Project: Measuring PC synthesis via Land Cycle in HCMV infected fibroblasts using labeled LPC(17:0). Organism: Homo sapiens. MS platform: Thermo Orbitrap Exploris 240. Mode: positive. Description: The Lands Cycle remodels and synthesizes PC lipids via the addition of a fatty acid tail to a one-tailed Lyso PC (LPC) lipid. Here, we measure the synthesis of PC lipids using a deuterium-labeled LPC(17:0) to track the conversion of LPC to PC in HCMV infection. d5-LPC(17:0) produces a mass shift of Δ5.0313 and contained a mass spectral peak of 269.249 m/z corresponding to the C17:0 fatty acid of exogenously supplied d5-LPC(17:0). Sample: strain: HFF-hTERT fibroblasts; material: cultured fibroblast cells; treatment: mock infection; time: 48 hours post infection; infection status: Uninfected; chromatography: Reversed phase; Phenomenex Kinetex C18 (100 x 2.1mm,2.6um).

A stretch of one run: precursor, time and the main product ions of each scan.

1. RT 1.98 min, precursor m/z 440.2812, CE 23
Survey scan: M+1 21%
Abundant (30-100%): 311.1294
Less abundant (5-30%): 440.2817
Low abundance (0-5%): 228.9706	261.7284	366.1462	368.3254	395.4726

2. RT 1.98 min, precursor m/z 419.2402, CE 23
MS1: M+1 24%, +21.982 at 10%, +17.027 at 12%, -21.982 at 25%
Abundant (30-100%): 419.2400

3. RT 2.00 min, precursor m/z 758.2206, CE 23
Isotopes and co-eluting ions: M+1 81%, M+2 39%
Abundant (30-100%): 281.0514	299.0614	355.0698	359.0286	415.0363	429.0878	503.1069
Less abundant (5-30%): 80.9479	149.0451	167.0557	182.1162	184.0739	202.0891	221.0840	239.0955	246.1569	261.7435	341.0163	369.1207	466.8055	758.2162
Low abundance (0-5%): 318.2016

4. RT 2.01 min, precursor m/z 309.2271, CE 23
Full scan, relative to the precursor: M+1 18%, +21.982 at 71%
Abundant (30-100%): 80.9477	174.0580	263.1218	309.2256
Less abundant (5-30%): 59.0493	79.0374	110.1191

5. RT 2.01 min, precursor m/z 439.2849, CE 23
Abundant (30-100%): 310.1333
Less abundant (5-30%): 75.0218	95.8550	100.8529	165.0806	224.1756	228.9659	301.9020	311.1298	329.8179	424.9516	439.2801

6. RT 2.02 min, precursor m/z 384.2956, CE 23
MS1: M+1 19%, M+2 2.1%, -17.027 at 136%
Abundant (30-100%): 82.6337	106.6777	128.9304	370.6973

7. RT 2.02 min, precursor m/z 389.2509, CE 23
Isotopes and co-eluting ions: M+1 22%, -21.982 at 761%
Abundant (30-100%): 389.2509
Low abundance (0-5%): 57.8899	228.9677	309.1127	318.8724

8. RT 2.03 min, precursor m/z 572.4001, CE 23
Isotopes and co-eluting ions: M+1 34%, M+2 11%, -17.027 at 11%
Abundant (30-100%): 117.0913	120.9991	171.1974	228.9645	248.0073	289.8642	496.9297

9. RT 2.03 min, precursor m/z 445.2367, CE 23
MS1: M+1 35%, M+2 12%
Abundant (30-100%): 445.2369
Low abundance (0-5%): 71.1056	134.8295	219.1859	435.7530

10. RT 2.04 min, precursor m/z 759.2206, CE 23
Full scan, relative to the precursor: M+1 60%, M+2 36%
Abundant (30-100%): 281.0511	299.0616	300.0614	355.0706	356.0703	415.0369	429.0885	430.0884	504.1087
Less abundant (5-30%): 79.9454	80.9477	86.1228	149.0451	174.1367	184.0966	202.0893	221.0846	225.0428	239.0950	282.0522	296.0575	330.7350	333.1918	341.0164	359.0289	360.0291	416.0381	501.4972	503.1066	676.6410	759.2244

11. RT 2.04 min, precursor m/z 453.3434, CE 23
Abundant (30-100%): 155.0703	453.3428
Less abundant (5-30%): 193.0499	237.0759	281.1017	409.1490	435.3311
Low abundance (0-5%): 54.9146	61.0159	104.1188	115.9972	149.9325	219.0950	255.0860	340.2597	365.1234	444.3369	444.8401

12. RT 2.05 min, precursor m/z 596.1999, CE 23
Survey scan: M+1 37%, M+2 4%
Abundant (30-100%): 596.1995
Low abundance (0-5%): 228.9628	450.5251

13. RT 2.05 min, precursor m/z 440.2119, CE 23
Abundant (30-100%): 311.1295	440.2121
Low abundance (0-5%): 51.0527	86.0427	140.9238	149.1578	183.2044	211.2238	228.9680

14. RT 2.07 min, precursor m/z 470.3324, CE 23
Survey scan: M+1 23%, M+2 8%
Abundant (30-100%): 77.9345	78.1002	87.0442	223.0311	414.8819	450.9854	457.7121

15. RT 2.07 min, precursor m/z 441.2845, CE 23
Abundant (30-100%): 311.1289	312.1320
Less abundant (5-30%): 55.9056	117.0235	149.9293	187.0994	323.1804	336.6519	390.7208

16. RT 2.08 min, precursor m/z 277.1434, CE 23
Abundant (30-100%): 277.1414
Less abundant (5-30%): 235.1693
Low abundance (0-5%): 64.0799	100.0349	121.9758	132.0288	149.0231	221.0801	221.1173	228.9652	259.1693

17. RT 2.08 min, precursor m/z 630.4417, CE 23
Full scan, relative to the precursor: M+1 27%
Abundant (30-100%): 85.0598	109.9168	117.0912	133.0858	144.0095	170.1677	175.1324	255.7214	407.8651

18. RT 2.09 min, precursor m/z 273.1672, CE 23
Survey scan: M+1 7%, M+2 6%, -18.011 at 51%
Abundant (30-100%): 273.1673
Low abundance (0-5%): 62.9818	228.9647

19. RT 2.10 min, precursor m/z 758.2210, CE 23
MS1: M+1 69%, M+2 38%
Abundant (30-100%): 80.9479	149.0452	221.0849	281.0515	283.0476	299.0620	300.0618	301.0595	355.0693	356.0713	357.0689	359.0279	361.0258	415.0366	417.0339	429.0891	430.0907	431.0877	505.1058
Less abundant (5-30%): 167.0554	274.9448	277.7945	494.2139	504.1092

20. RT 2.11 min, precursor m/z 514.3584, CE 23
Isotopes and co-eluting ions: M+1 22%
Abundant (30-100%): 59.0490	104.9866	105.8692	112.8981	112.9038	117.0911	134.9422	228.9645	300.1812	341.9865	344.2101	347.2483	414.2205

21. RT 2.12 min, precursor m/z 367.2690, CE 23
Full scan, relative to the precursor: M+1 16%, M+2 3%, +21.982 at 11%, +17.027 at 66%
Abundant (30-100%): 309.1053
Less abundant (5-30%): 76.0833	80.9479	157.8182	211.0379	228.0844

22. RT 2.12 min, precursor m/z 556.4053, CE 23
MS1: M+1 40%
Abundant (30-100%): 59.0492	71.9014	81.9578	115.0756	117.0912	175.1330	185.1352	354.0548	465.8160	503.8519
Less abundant (5-30%): 311.1648

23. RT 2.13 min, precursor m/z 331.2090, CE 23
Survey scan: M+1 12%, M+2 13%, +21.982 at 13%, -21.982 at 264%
Abundant (30-100%): 331.2090
Low abundance (0-5%): 54.0040	110.8994	136.9278	145.0135	168.9868	264.2320

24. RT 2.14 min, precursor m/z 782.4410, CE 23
Abundant (30-100%): 254.8244	430.6971	432.6925	488.6551	490.6526	548.6135	550.6062
Less abundant (5-30%): 82.9450	173.1875	202.0893	226.0202	256.8220	374.7359	434.6888	546.6096	606.5714	608.5620

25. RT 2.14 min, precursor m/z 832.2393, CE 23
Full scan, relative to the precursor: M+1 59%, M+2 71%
Abundant (30-100%): 355.0696
Less abundant (5-30%): 90.0824	94.1302	202.0894	211.9037	221.0843	239.0947	264.1530	281.0515	295.1035	299.0626	429.0877	473.9958	503.1081	586.4686	700.2651	701.3038

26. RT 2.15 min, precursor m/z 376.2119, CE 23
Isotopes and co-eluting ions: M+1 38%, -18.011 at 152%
Abundant (30-100%): 63.9385	202.0659	202.0892	238.8974	355.1607	376.2171

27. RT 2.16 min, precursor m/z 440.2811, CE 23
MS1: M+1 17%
Abundant (30-100%): 311.1298
Less abundant (5-30%): 440.2814
Low abundance (0-5%): 200.0614	220.9896	228.9639	236.1746	310.1346	370.1455

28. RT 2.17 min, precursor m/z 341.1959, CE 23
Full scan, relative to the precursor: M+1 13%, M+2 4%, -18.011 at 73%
Abundant (30-100%): 341.1922
Less abundant (5-30%): 56.9515	99.0805	139.0520	173.0961	213.1089	228.9595	228.9731

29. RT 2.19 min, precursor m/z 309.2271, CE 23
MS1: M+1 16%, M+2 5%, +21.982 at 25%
Abundant (30-100%): 71.9260	80.9478	82.9448	91.9838	104.8894	129.9765	130.1128	143.8539	150.0529	174.0580	176.9857	206.0941	228.9658	283.1246	294.1631

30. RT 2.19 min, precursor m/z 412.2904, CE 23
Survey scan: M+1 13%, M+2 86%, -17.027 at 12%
Abundant (30-100%): 61.9238	71.0020	74.9714	139.0580	167.8295	204.9120	220.0228	228.9640	298.2091

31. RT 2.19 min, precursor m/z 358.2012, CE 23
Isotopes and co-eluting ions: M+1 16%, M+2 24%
Abundant (30-100%): 71.9052	108.1485	112.1273	179.2287	228.9696	277.2723	358.2042

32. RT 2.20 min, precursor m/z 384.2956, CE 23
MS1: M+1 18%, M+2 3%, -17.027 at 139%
Abundant (30-100%): 74.0273	130.1464	165.8869	190.1106	290.8917	302.0518

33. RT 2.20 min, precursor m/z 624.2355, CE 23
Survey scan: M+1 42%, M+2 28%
Abundant (30-100%): 117.9790	131.1659	228.9683	238.2299

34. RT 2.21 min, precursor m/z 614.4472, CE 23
Abundant (30-100%): 65.0403	65.0599	115.0753	117.0911	228.9656	260.8124	359.0631	388.1198	515.6509	519.7817	532.2688
Less abundant (5-30%): 85.9617	251.8993

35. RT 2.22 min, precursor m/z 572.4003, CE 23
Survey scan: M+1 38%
Abundant (30-100%): 95.9987	117.0910	155.2003	228.9714	250.8701	274.0622	299.2056	349.0545	415.9601	489.1311

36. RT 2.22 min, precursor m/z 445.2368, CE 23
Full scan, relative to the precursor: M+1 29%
Abundant (30-100%): 445.2365
Low abundance (0-5%): 81.9602	93.8829	169.1938	200.7917	202.1137	228.9668	309.9613	390.3428

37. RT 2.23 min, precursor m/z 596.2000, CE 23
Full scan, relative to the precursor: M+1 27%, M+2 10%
Abundant (30-100%): 596.1994
Low abundance (0-5%): 73.0261	80.9476	105.9799	153.8064	228.9613	228.9739	240.9735	594.3638

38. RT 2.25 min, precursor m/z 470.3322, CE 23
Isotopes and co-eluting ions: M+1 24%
Abundant (30-100%): 121.8456	145.9777	195.9908	233.9245	331.8186

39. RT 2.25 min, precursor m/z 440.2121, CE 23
Abundant (30-100%): 311.1295	440.2118
Low abundance (0-5%): 99.9886	228.9681	310.1333	311.1069

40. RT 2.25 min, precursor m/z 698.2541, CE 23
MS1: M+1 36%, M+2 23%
Abundant (30-100%): 78.9813	111.8711	285.0928	295.1036	394.2269
